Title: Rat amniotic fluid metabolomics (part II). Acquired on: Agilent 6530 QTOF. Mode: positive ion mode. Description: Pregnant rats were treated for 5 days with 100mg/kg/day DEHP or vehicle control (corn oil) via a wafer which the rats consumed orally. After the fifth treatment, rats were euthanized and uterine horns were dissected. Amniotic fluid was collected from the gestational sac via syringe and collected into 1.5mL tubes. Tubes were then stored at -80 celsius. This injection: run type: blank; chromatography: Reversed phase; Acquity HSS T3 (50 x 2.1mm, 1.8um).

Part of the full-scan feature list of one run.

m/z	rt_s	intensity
797.526	1446	4.6e3
745.019	1446	3.4e3
814.040	1447	1.5e4
762.540	1447	1.1e4
789.034	1447	1.1e4
763.527	1447	8.8e3
763.043	1447	4.7e3
319.195	1447	3.4e3
817.038	1447	3.4e3
502.330	1447	1.3e4
337.167	1447	7.5e3
740.530	1447	5.3e3
811.523	1447	5.1e3
419.749	1448	9.0e3
866.521	1448	8.3e3
810.532	1448	7.9e3
803.041	1448	6.6e3
416.365	1449	1.3e4
785.037	1449	4.2e3
748.560	1450	1.4e4
393.258	1450	1.1e4
394.258	1450	5.4e3
787.047	1450	5.1e3
101.965	1450	4.4e3
809.042	1450	3.4e3
884.496	1450	3.4e3
145.955	1451	1.3e4
141.961	1451	5.3e3
778.051	1451	5.0e3
129.979	1451	4.2e3
142.992	1451	4.2e3
99.970	1451	1.2e4
140.995	1451	1.1e4
167.013	1451	1.0e4
739.569	1451	6.8e3
116.986	1451	5.7e3
740.560	1451	4.5e3
469.365	1451	4.1e3
127.956	1451	3.5e3
776.534	1452	1.7e4
168.983	1452	1.2e4
750.545	1452	1.1e4
794.565	1452	9.2e3
378.272	1452	7.0e3
780.039	1452	4.6e3
856.568	1452	4.4e3
786.026	1452	4.4e3
450.300	1452	4.2e3
416.762	1452	3.7e3
854.560	1452	3.5e3
429.371	1452	3.4e3
752.027	1452	1.7e4
816.528	1452	1.2e4
311.152	1452	4.8e3
822.528	1452	4.6e3
737.048	1452	3.4e3
790.550	1452	3.4e3
760.520	1452	3.3e3
727.572	1453	2.1e4
372.272	1453	1.9e4
738.043	1453	8.5e3
792.548	1453	8.4e3
404.762	1453	4.1e3
792.042	1453	3.8e3
788.533	1453	2.4e4
478.330	1453	1.6e4
770.566	1453	1.4e4
786.518	1453	6.0e3
798.022	1453	3.9e3
431.748	1454	6.4e3
432.748	1454	3.8e3
764.534	1455	1.9e4
834.542	1455	9.0e3
835.027	1455	7.4e3
385.169	1455	5.0e3
890.521	1456	6.6e3
432.250	1456	3.4e3
832.580	1456	8.8e3
781.049	1456	5.1e3
378.271	1456	5.1e3
720.559	1456	3.6e3
822.541	1456	3.4e3
816.544	1457	6.1e3
823.027	1457	4.4e3
866.523	1457	4.6e3
361.167	1457	3.7e3
419.748	1457	3.3e3
811.031	1458	4.7e3
790.046	1460	3.5e3
786.530	1465	6.8e3
789.541	1465	6.2e3
407.748	1465	4.3e3
842.530	1466	5.4e3
410.762	1466	4.5e3
478.330	1466	1.0e4
814.554	1466	4.5e3
811.584	1467	1.4e4
766.545	1467	8.9e3
805.556	1467	7.5e3
812.031	1467	5.2e3
